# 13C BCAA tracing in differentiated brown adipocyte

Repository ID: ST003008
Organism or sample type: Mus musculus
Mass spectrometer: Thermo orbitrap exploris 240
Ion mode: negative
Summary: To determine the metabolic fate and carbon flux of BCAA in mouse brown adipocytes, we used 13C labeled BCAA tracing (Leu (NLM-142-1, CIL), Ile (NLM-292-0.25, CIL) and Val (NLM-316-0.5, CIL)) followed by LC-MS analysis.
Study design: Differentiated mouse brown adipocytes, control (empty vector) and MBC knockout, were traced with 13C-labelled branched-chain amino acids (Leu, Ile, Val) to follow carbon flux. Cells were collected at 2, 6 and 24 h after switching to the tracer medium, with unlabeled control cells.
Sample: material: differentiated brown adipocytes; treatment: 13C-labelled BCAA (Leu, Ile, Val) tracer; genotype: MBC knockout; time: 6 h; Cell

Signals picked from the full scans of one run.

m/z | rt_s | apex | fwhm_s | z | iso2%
337.185 | 35 | 4.8e5 | 4 | - | -
202.062 | 35 | 2.2e5 | 8 | - | -
398.104 | 35 | 1.5e5 | 3 | - | -
202.977 | 35 | 1.0e5 | 9 | - | -
309.153 | 35 | 8.2e5 | 4 | - | -
617.080 | 35 | 6.8e5 | 3 | - | -
126.953 | 35 | 4.8e5 | 4 | - | -
73.030 | 35 | 3.7e5 | 48 | - | -
169.014 | 35 | 3.7e5 | 3 | - | -
79.957 | 35 | 2.3e5 | 13 | - | -
166.040 | 36 | 8.9e5 | 3 | - | -
793.403 | 36 | 6.8e5 | 3 | - | -
295.138 | 36 | 6.5e5 | 3 | - | -
203.002 | 36 | 6.1e5 | 3 | - | -
493.405 | 36 | 3.6e5 | 4 | - | -
635.091 | 36 | 2.4e5 | 3 | - | -
401.898 | 36 | 7.7e4 | 5 | - | -
297.047 | 37 | 8.8e5 | 3 | - | -
91.022 | 37 | 8.3e5 | 3 | - | -
561.073 | 37 | 4.9e5 | 3 | - | -
179.038 | 37 | 4.0e5 | 10 | - | -
135.076 | 37 | 1.8e5 | 3 | - | -
209.045 | 37 | 9.4e4 | 3 | - | -
121.031 | 37 | 6.6e4 | 6 | - | -
221.155 | 38 | 8.1e5 | 3 | - | -
130.944 | 38 | 6.6e5 | 7 | - | -
232.925 | 38 | 6.5e5 | 4 | - | -
390.240 | 38 | 5.5e5 | 4 | - | -
202.089 | 38 | 5.1e5 | 4 | - | -
251.060 | 38 | 5.0e5 | 3 | - | -
483.079 | 38 | 3.2e5 | 3 | - | -
396.931 | 38 | 2.2e5 | 4 | - | -
374.894 | 38 | 1.4e5 | 9 | - | -
202.108 | 38 | 1.1e5 | 9 | - | -
100.934 | 38 | 1.1e5 | 10 | - | -
414.887 | 38 | 9.2e4 | 5 | - | -
212.075 | 38 | 8.3e4 | 6 | - | -
224.028 | 39 | 8.0e5 | 4 | - | -
299.027 | 39 | 5.8e5 | 5 | - | -
314.928 | 39 | 5.3e5 | 5 | - | -
156.991 | 39 | 5.2e5 | 15 | - | -
126.996 | 39 | 5.0e5 | 3 | - | -
254.961 | 39 | 4.6e5 | 4 | - | -
427.249 | 39 | 4.3e5 | 3 | - | -
202.058 | 39 | 2.4e5 | 7 | - | -
202.103 | 39 | 2.3e5 | 4 | - | -
130.014 | 39 | 2.2e5 | 9 | - | -
182.989 | 39 | 2.2e5 | 13 | - | -
188.986 | 39 | 2.0e5 | 5 | - | -
301.166 | 39 | 1.9e5 | 3 | - | -
292.946 | 39 | 1.7e5 | 5 | - | -
265.075 | 39 | 1.7e5 | 14 | - | -
138.971 | 39 | 1.4e5 | 11 | - | -
181.992 | 39 | 1.4e5 | 4 | - | -
165.019 | 39 | 1.1e5 | 12 | - | -
121.089 | 39 | 1.1e5 | 22 | - | -
109.942 | 39 | 7.0e4 | 7 | - | -
111.020 | 40 | 3.0e5 | 3 | - | -
82.954 | 40 | 2.9e5 | 5 | - | -
166.015 | 40 | 1.9e5 | 9 | - | -
120.057 | 40 | 1.6e5 | 3 | - | -
232.979 | 40 | 1.3e5 | 7 | - | -
417.872 | 40 | 9.3e4 | 5 | - | -
84.951 | 40 | 8.2e4 | 5 | - | -
124.991 | 41 | 5.8e5 | 5 | - | -
246.008 | 41 | 3.8e5 | 5 | - | -
179.071 | 41 | 2.2e5 | 7 | - | -
137.941 | 41 | 2.0e5 | 7 | - | -
130.944 | 42 | 9.0e5 | 5 | - | -
225.008 | 42 | 8.4e5 | 3 | - | -
115.921 | 42 | 7.6e5 | 10 | - | -
149.010 | 42 | 7.0e5 | 4 | - | -
350.208 | 42 | 6.8e5 | 5 | - | -
321.132 | 42 | 5.3e5 | 4 | - | -
135.945 | 42 | 5.0e5 | 5 | - | -
155.062 | 42 | 2.6e5 | 4 | - | -
241.087 | 42 | 1.8e5 | 4 | - | -
121.972 | 42 | 1.3e5 | 5 | - | -
112.052 | 42 | 9.4e4 | 19 | - | -
116.921 | 42 | 8.7e4 | 5 | - | -
222.953 | 42 | 6.1e4 | 13 | - | -
177.056 | 42 | 3.9e5 | 5 | - | -
193.087 | 42 | 3.3e5 | 5 | - | -
98.025 | 42 | 2.4e5 | 4 | - | -
131.944 | 42 | 1.1e5 | 10 | - | -
197.082 | 42 | 7.7e4 | 5 | - | -
301.217 | 43 | 9.4e5 | 3 | - | -
80.965 | 43 | 9.3e5 | 4 | - | -
309.171 | 43 | 9.2e5 | 3 | - | -
365.267 | 43 | 9.0e5 | 3 | - | -
401.291 | 43 | 8.2e5 | 4 | - | -
202.089 | 43 | 6.5e5 | 3 | - | -
207.012 | 43 | 6.3e5 | 3 | - | -
223.134 | 43 | 5.5e5 | 4 | - | -
461.312 | 43 | 5.5e5 | 3 | - | -
155.071 | 43 | 4.3e5 | 5 | - | -
393.268 | 43 | 3.8e5 | 7 | - | -
485.312 | 43 | 2.6e5 | 4 | - | -
183.139 | 43 | 2.2e5 | 3 | - | -
309.206 | 43 | 1.9e5 | 3 | - | -
153.092 | 43 | 1.9e5 | 4 | - | -
359.280 | 43 | 1.3e5 | 5 | - | -
329.153 | 44 | 4.3e5 | 3 | - | -
344.219 | 44 | 3.7e5 | 3 | - | -
340.210 | 44 | 2.9e5 | 3 | - | -
142.020 | 44 | 2.8e5 | 16 | - | -
235.182 | 44 | 2.5e5 | 3 | - | -
121.944 | 44 | 2.3e5 | 19 | - | -
267.091 | 44 | 2.1e5 | 6 | - | -
236.105 | 44 | 2.0e5 | 3 | - | -
221.155 | 44 | 1.7e5 | 4 | - | -
183.049 | 44 | 1.7e5 | 5 | - | -
92.928 | 44 | 1.2e5 | 9 | - | -
136.892 | 44 | 1.1e5 | 6 | - | -
127.001 | 44 | 9.7e4 | 8 | - | -
99.006 | 44 | 6.8e4 | 8 | - | -
231.944 | 45 | 8.5e5 | 5 | - | -
229.145 | 45 | 6.7e5 | 4 | 1 | -
201.026 | 45 | 6.7e5 | 5 | - | -
119.947 | 45 | 6.4e5 | 79 | - | -
316.921 | 45 | 5.7e5 | 5 | - | -
143.991 | 45 | 5.3e5 | 14 | - | -
225.927 | 45 | 4.6e5 | 6 | - | -
223.020 | 45 | 3.9e5 | 6 | - | -
116.973 | 45 | 3.2e5 | 8 | - | -
401.899 | 45 | 2.3e5 | 3 | - | -
235.974 | 45 | 1.8e5 | 7 | - | -
204.924 | 45 | 1.8e5 | 14 | - | -
305.023 | 45 | 1.7e5 | 6 | - | -
205.960 | 45 | 1.1e5 | 6 | - | -
231.043 | 45 | 1.1e5 | 2 | - | -
219.978 | 45 | 1.1e5 | 3 | - | -
217.878 | 45 | 1.1e5 | 3 | - | -
236.992 | 45 | 8.9e4 | 3 | - | -
118.970 | 45 | 8.2e4 | 8 | - | -
311.147 | 45 | 6.3e4 | 5 | - | -
239.127 | 46 | 8.0e5 | 4 | - | -
284.970 | 46 | 3.9e5 | 5 | - | -
253.112 | 46 | 3.7e5 | 4 | - | -
287.945 | 46 | 3.2e5 | 5 | - | -
243.899 | 46 | 2.4e5 | 6 | - | -
286.968 | 46 | 2.4e5 | 5 | - | -
169.017 | 46 | 2.1e5 | 5 | - | -
244.897 | 46 | 2.0e5 | 3 | - | -
289.942 | 46 | 1.9e5 | 4 | - | -
262.923 | 46 | 1.4e5 | 5 | - | -
245.895 | 46 | 9.7e4 | 4 | - | -
248.080 | 46 | 6.8e4 | 11 | - | -
163.040 | 47 | 7.6e5 | 10 | 1 | -
119.017 | 47 | 2.3e5 | 20 | - | -
292.015 | 47 | 1.6e5 | 6 | - | -
162.971 | 47 | 1.4e5 | 5 | - | -
237.080 | 47 | 1.3e5 | 7 | - | -
225.111 | 47 | 1.1e5 | 7 | - | -
260.926 | 47 | 1.0e5 | 5 | - | -
355.010 | 47 | 8.5e4 | 8 | - | -
293.066 | 47 | 7.8e4 | 8 | - | -
289.959 | 47 | 7.5e4 | 6 | - | -
255.101 | 47 | 7.5e4 | 5 | - | -
196.994 | 47 | 6.4e4 | 10 | - | -
156.963 | 47 | 3.4e5 | 4 | - | -
179.038 | 47 | 3.2e5 | 11 | - | -
299.082 | 47 | 2.5e5 | 6 | - | -
294.012 | 47 | 1.2e5 | 7 | - | -
130.957 | 47 | 9.3e4 | 8 | - | -
193.072 | 47 | 7.7e4 | 6 | - | -
302.057 | 47 | 7.4e4 | 3 | - | -
211.059 | 48 | 2.0e5 | 20 | - | -
128.933 | 48 | 1.5e5 | 13 | - | -
216.075 | 48 | 1.2e5 | 14 | - | -
361.032 | 48 | 1.2e5 | 9 | - | -
375.144 | 48 | 9.9e4 | 8 | - | -
363.029 | 48 | 8.3e4 | 12 | - | -
298.955 | 48 | 7.5e4 | 7 | - | -
228.034 | 48 | 7.4e4 | 10 | - | -
161.045 | 48 | 6.3e4 | 14 | - | -
137.080 | 49 | 8.3e5 | 4 | - | -
233.053 | 49 | 2.8e5 | 16 | - | -
135.046 | 49 | 2.0e5 | 4 | - | -
315.189 | 49 | 7.7e4 | 7 | - | -
394.092 | 49 | 7.1e4 | 12 | - | -
187.015 | 49 | 6.8e4 | 10 | - | -
130.059 | 50 | 7.4e5 | 5 | - | -
337.024 | 50 | 1.9e5 | 4 | - | -
175.068 | 50 | 8.2e4 | 6 | - | -
286.124 | 50 | 7.5e4 | 5 | - | -
236.027 | 51 | 3.1e5 | 14 | - | -
267.233 | 51 | 1.6e5 | 3 | - | -
112.004 | 51 | 1.4e5 | 3 | - | -
278.012 | 51 | 1.3e5 | 9 | - | -
305.031 | 51 | 1.3e5 | 15 | - | -
263.129 | 51 | 9.5e4 | 8 | - | -
219.050 | 51 | 9.4e4 | 12 | - | -
416.022 | 51 | 7.9e4 | 10 | - | -
193.034 | 52 | 7.6e5 | 15 | - | -
451.206 | 52 | 1.5e5 | 8 | - | -
349.205 | 52 | 1.5e5 | 4 | - | -
214.033 | 52 | 1.4e5 | 13 | - | -
135.072 | 53 | 6.7e5 | 9 | - | -
287.121 | 53 | 3.1e5 | 15 | - | -
